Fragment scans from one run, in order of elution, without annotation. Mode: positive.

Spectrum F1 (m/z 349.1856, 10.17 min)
m/z,Intensität
349.1825,100
347.1714,11
291.1559,10
347.2607,8
221.1117,5
333.1724,5
291.1178,4
223.0968,4
123.0786,4
179.0641,4

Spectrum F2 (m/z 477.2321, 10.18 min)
m/z,Intensität
475.3238,100
477.2277,37
447.2196,21
417.2082,20
327.1793,16
387.2006,11
357.1861,8
245.0598,7
251.0419,6
418.2138,6
253.1001,5
276.0733,5
275.0722,4
328.1801,4
307.1079,4
474.3468,4
80.9475,4
97.0633,4
475.2252,3
297.1646,3
124.0874,3
387.2833,3

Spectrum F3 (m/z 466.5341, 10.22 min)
m/z,Intensität
466.5336,100
464.5194,5
339.0945,2
337.1620,2
405.2014,2
237.1098,2
123.0406,2
209.0756,2
163.0753,2
347.1799,2
259.1122,2

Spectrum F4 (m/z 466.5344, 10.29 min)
m/z,Intensität
466.5336,100
464.5175,6
95.0874,3
209.0785,3
253.1457,3
123.0398,3
407.2292,3
223.0942,3
177.0826,2

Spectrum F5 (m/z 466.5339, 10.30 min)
m/z,Intensität
466.5330,100
464.5145,4
124.0899,4
123.0792,4
109.1011,3
249.1532,3
237.1105,3
193.0825,3
177.0899,3
181.0808,2
91.0536,2
251.0900,2
233.0644,2

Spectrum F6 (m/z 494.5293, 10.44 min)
m/z,Intensität
494.5277,100
318.7866,6
437.2337,5
270.2758,5
265.1414,5
381.8026,4
336.8030,4
426.7958,4
193.0809,3
492.3122,3
251.0857,3
267.1165,3
433.2300,3
343.1585,3
347.2169,3
237.1087,3
139.0711,3
209.0774,3
295.1498,3
309.8131,2
453.5189,2
190.8678,2

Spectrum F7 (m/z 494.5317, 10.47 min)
m/z,Intensität
494.5271,100
318.7932,9
124.0872,5
334.8104,5
492.3112,5
381.7936,4
307.1471,4
123.0407,4
163.0730,3
270.2757,3
235.1233,3
492.5068,3
336.8050,3
426.7880,3
251.1205,3
377.2245,3
211.0928,3
263.1240,2
491.2625,2
453.7865,2

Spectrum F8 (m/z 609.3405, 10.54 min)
m/z,Intensität
609.3373,100
607.3204,3

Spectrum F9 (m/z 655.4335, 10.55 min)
m/z,Intensität
655.4293,100
460.2933,68
461.2980,25
445.2704,22
446.2704,4
137.0073,4
417.2404,3
153.0007,3
407.2979,3
443.2913,3
653.4109,3
171.0136,3
255.1335,3
653.3732,2
228.1490,2
653.5770,2
155.0172,2
418.2396,2
173.0129,2
462.3131,2
218.1269,2
325.2599,1

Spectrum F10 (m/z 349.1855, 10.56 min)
m/z,Intensität
349.1831,100
347.1667,12
293.1317,8
291.1208,8
289.1395,4
293.1717,4
183.0604,4
237.1084,3
123.0402,3
149.0928,3

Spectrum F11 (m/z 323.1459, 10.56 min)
m/z,Intensität
321.1675,100
323.1458,78
238.8789,67
265.1013,60
233.8990,55
261.8935,52
243.8815,48
121.1013,43
215.8867,39
284.3311,36
209.0771,33
235.1277,29
321.1288,27
220.8654,25
167.9928,23

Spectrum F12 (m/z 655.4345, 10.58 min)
m/z,Intensität
655.4303,100
460.2939,92
445.2727,26
171.0129,21
461.2981,19
653.3690,18
407.2970,12
153.0028,11
137.0060,10
653.5710,8
123.0384,8
446.2755,7
653.4272,7
99.0465,6
255.1340,5
195.1008,5
607.3346,5
337.1574,5
417.2407,5

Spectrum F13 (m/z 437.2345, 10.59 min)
m/z,Intensität
437.2338,100
435.2221,11
209.0791,7
124.0880,6
237.1035,6
181.0826,4
349.1544,4
121.0634,4
231.1053,4
267.1202,4
249.1476,3
167.0684,3
220.0982,3
123.0432,3
211.0900,3
152.0439,3
177.0945,3
377.1956,3
251.1176,3
235.0926,3

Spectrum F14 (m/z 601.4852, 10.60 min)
m/z,Intensität
601.4825,100
229.0014,69
179.0002,51
194.9949,40
197.0113,39
213.0042,38
267.0864,30
210.9888,28
214.9839,22
164.9852,21
198.9902,20
180.9815,18
247.0101,14
177.1246,13
195.9980,12
263.1627,12
180.0001,11
281.1062,11
207.0996,9
232.9977,9
215.0147,9
282.1058,9

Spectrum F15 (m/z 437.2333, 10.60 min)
m/z,Intensität
437.2353,100
435.2199,18
124.0860,12
435.2704,8
179.1027,7
305.1268,5
389.2294,5
123.0396,5
163.0695,4
377.1599,4
251.0889,4
133.0994,4
377.2040,4
193.0817,4
379.2384,4
197.0615,4

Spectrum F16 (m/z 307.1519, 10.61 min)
m/z,Intensität
305.1555,100
307.1542,13
95.0842,11
251.1202,8
123.0838,7
305.2069,7
156.8874,6
193.0811,4

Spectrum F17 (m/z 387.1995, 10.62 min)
m/z,Intensität
327.1754,100
387.1973,59
357.1828,17
324.3262,14
185.1527,13
297.1640,9
328.1813,7
95.0844,7
215.0529,5
296.3320,5
325.2097,5
385.2559,5
385.2833,5
123.1140,5
171.0167,4
123.0802,4
329.1837,4
159.1146,4
69.0668,3
385.2295,3
155.1407,3
179.0685,3

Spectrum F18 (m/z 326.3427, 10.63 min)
m/z,Intensität
326.3391,100
284.3311,9
186.2212,8
233.8971,7
243.8817,6
215.8879,6
116.9723,5
261.8966,5
324.3264,5
115.9645,4
253.9016,4
124.0857,4
217.8820,4
251.9067,4
228.8941,4
202.8658,4
256.8889,4
237.1074,4
220.8731,3
105.0696,3
230.8638,3
235.8977,3

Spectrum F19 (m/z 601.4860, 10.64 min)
m/z,Intensität
601.4822,100
229.0017,56
213.0044,53
178.9997,47
194.9960,40
214.9840,35
267.0883,27
124.0859,26
197.0105,26
180.9782,23
210.9881,20
281.1056,19
207.1009,19
164.9838,17
198.9931,16
195.9986,16
177.1255,15
232.9953,14
247.0129,14
179.9997,13
283.0852,12
263.0961,11

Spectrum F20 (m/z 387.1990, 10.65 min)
m/z,Intensität
327.1763,100
387.1967,83
357.1857,37
328.1783,21
324.3232,20
297.1653,17
185.1540,16
385.2550,12
385.2922,11
183.0616,10
83.0845,8
215.0526,7
331.1436,7
358.1881,7
123.0411,5
347.7344,5
121.1004,4
125.1312,4
181.0778,4
296.3305,4

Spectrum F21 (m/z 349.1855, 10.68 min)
m/z,Intensität
349.1843,100
347.1744,16
293.1340,9
291.1588,9
123.0393,7
331.1907,7
291.1183,6
121.0305,6
347.2536,6
235.0916,5
93.0693,5
109.0636,5
121.0587,5
219.0498,5
261.1484,4

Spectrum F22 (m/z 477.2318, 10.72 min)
m/z,Intensität
477.2279,100
475.3219,81
327.1765,49
417.2058,40
447.2191,33
387.1945,26
245.0609,15
185.1536,14
357.1981,11
418.2115,11
209.0768,9
185.0387,8
448.2202,8
328.1775,7
363.1726,7
115.9631,6
123.0417,6
215.0530,6
475.2406,6
275.0714,6
358.1901,5
124.0860,5

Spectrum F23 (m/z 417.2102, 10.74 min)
m/z,Intensität
327.1754,100
417.2074,60
387.1984,43
357.1852,31
185.1528,19
328.1773,15
388.2005,10
297.1660,8
185.0396,6
415.2833,6
215.0481,6
155.1409,6
358.1848,5
119.0856,5
69.0690,4
259.1147,3
123.0411,3

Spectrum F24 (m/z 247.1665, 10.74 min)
m/z,Intensität
124.0861,100
148.0856,20
107.0597,12
125.0872,7
165.1126,6
117.9597,6
135.9692,4
194.8673,3
83.0613,3
134.9778,3

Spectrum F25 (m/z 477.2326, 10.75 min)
m/z,Intensität
475.3239,100
477.2281,68
327.1766,31
447.2209,29
417.2058,25
387.1970,17
245.0611,13
328.1775,7
418.2172,6
448.2188,6
185.1535,6
297.1702,5
193.0870,5
475.1988,5
137.0590,4
363.1687,4
215.0524,4
261.1443,4
357.1837,4
307.0997,4
474.3463,4
331.1151,3

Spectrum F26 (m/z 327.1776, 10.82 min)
m/z,Intensität
327.1738,100
233.8978,33
123.0420,26
192.8722,24
215.8853,20
181.0807,19
197.0743,19
187.2222,18
116.9707,18
325.1590,17
325.2013,16
243.8858,15
135.0792,15
223.8617,14
245.8843,14
267.1138,14
138.0633,13
217.8878,13
126.9675,12
228.8951,11
186.2220,11
183.0606,10

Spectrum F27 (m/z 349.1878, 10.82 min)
m/z,Intensität
347.1721,100
293.1321,38
291.1501,34
193.0769,29
291.1213,28
179.0667,26
331.1818,24
277.1339,22
179.1008,22
293.1630,22
119.0855,21
221.1180,21

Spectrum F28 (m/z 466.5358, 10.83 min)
m/z,Intensität
466.5318,100
464.5103,5
123.0414,3
242.2866,3
407.1934,3
464.2236,3
251.1255,3
124.0870,2
181.0822,2
405.2173,2
209.0815,2
337.1606,2
277.1359,2
293.1711,2

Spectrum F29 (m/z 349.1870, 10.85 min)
m/z,Intensität
347.1731,100
293.1331,64
291.1570,47
291.1938,44
219.1004,33
181.0826,31
179.0666,30
223.0958,26
295.1460,24
193.0830,23
291.1184,22

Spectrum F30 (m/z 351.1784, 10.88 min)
m/z,Intensität
349.1827,100
351.1749,24
181.0835,14
293.1345,7
235.0892,7
223.0924,6
211.0941,6
293.1609,6
179.0653,6
237.1110,6
123.0767,6
295.1521,5
265.1445,5
238.1140,5
291.1513,5
193.0768,5

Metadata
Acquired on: maXis
Study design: Tyrosine hydroxylase (TH)-expressing gut-associated neurons in mice were chemogenetically activated with an excitatory DREADD and C21, compared with control virus mice. Fecal samples were collected before and during treatment, and cecal contents at the end, for untargeted metabolomics.
Run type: pooled QC
Keywords: mouse, enteric nervous system
